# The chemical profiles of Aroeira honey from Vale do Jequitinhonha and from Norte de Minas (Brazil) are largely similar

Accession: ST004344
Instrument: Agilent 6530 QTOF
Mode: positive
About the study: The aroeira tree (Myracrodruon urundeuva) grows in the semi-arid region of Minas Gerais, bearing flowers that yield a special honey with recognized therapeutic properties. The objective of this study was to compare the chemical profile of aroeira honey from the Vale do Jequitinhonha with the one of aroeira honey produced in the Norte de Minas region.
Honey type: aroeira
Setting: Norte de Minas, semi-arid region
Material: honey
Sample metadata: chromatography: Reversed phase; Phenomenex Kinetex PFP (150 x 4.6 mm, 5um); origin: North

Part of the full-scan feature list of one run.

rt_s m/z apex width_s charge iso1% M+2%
577 313.119 2.5e4 5 1 21 -
579 144.081 2.5e4 4 1 11 3
579 457.197 9.1e3 10 1 36 -
579 146.060 6.2e3 4 - - -
579 409.183 5.9e3 4 - - -
580 449.192 5.6e3 17 1 30 14
581 106.065 6.5e3 24 - - -
581 144.175 2.6e4 11 1 12 -
582 267.113 2.4e4 7 1 20 5
582 283.108 1.6e4 42 1 20 -
583 199.087 5.9e3 4 - - -
584 309.124 5.3e4 4 1 19 -
584 169.076 3.6e4 4 1 16 -
587 513.158 8.1e3 6 - - -
587 560.224 6.1e3 8 1 33 9
588 331.129 6.5e3 17 - - -
589 371.167 1.4e4 4 1 21 -
589 437.235 1.9e4 4 1 18 -
590 351.105 7.0e4 10 1 17 5
590 121.064 3.2e4 5 - - -
590 195.091 8.1e3 4 1 16 -
590 311.112 7.5e3 5 1 22 -
590 367.078 5.7e3 6 1 25 -
590 243.112 1.6e4 5 1 16 -
591 384.155 2.9e4 4 1 28 4
591 324.134 7.8e3 4 1 28 -
594 339.134 2.3e4 5 1 25 6
596 377.178 1.4e4 4 1 18 -
597 249.109 1.7e4 4 1 15 -
597 209.116 7.9e3 6 - - -
597 499.142 6.8e3 10 - - -
598 135.044 6.2e3 6 1 14 -
598 337.089 1.3e4 4 - - -
599 267.112 1.5e4 5 1 21 -
601 295.144 8.1e3 4 1 19 -
601 411.119 6.3e3 4 1 30 -
601 158.060 6.0e3 4 - - -
601 324.124 9.0e3 4 1 24 10
602 317.120 1.1e4 4 1 15 -
605 429.165 6.2e3 5 1 36 -
